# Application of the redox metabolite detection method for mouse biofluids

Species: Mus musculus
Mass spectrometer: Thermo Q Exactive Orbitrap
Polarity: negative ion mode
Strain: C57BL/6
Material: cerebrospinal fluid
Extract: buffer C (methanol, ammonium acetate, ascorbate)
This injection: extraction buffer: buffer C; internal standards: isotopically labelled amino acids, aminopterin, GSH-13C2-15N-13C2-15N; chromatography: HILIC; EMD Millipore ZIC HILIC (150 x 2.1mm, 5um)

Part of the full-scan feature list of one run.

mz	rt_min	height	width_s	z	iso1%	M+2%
170.082	0.53	2.2e4	47	-	-	-
292.192	0.53	2.0e4	5	-	-	-
153.992	0.53	1.9e4	24	-	-	-
219.940	0.53	1.7e4	9	-	-	-
86.025	0.56	2.2e4	33	-	-	-
183.139	0.56	1.8e4	20	-	-	-
134.047	0.58	3.3e4	9	-	-	-
251.096	0.58	1.7e4	9	-	-	-
170.010	0.61	1.8e4	6	-	-	-
299.914	0.61	1.7e4	6	-	-	-
113.097	0.61	1.6e4	23	-	-	-
123.045	0.61	1.6e4	9	-	-	-
394.965	0.63	1.4e5	3	-	-	-
141.056	0.63	2.3e4	63	-	-	-
151.051	0.63	2.2e4	9	-	-	-
257.925	0.66	2.1e4	24	-	-	-
699.482	0.66	1.8e4	8	-	-	-
113.036	0.66	1.7e4	39	-	-	-
130.095	0.68	1.9e4	38	-	-	-
172.106	0.71	1.7e4	8	-	-	-
394.965	0.73	8.6e4	3	-	-	-
114.936	0.73	6.4e4	11	-	-	-
232.925	0.73	2.5e4	10	-	-	-
167.038	0.73	2.1e4	21	-	-	-
166.066	0.73	1.8e4	33	-	-	-
116.934	0.76	4.4e4	50	-	-	-
319.899	0.76	2.1e4	19	-	-	-
219.940	0.76	1.9e4	6	-	-	-
181.992	0.78	1.9e4	6	-	-	-
153.031	0.78	1.9e4	8	-	-	-
223.077	0.81	2.0e4	6	-	-	-
89.043	0.81	1.8e4	6	-	-	-
191.129	0.81	1.7e4	9	-	-	-
394.965	0.84	6.8e4	4	-	-	-
249.171	0.84	2.5e4	3	-	-	-
293.143	0.84	2.1e4	3	-	-	-
259.955	0.84	1.7e4	14	-	-	-
93.019	0.86	3.8e4	44	-	-	-
126.020	0.86	2.1e4	29	-	-	-
353.343	0.86	1.7e4	8	-	-	-
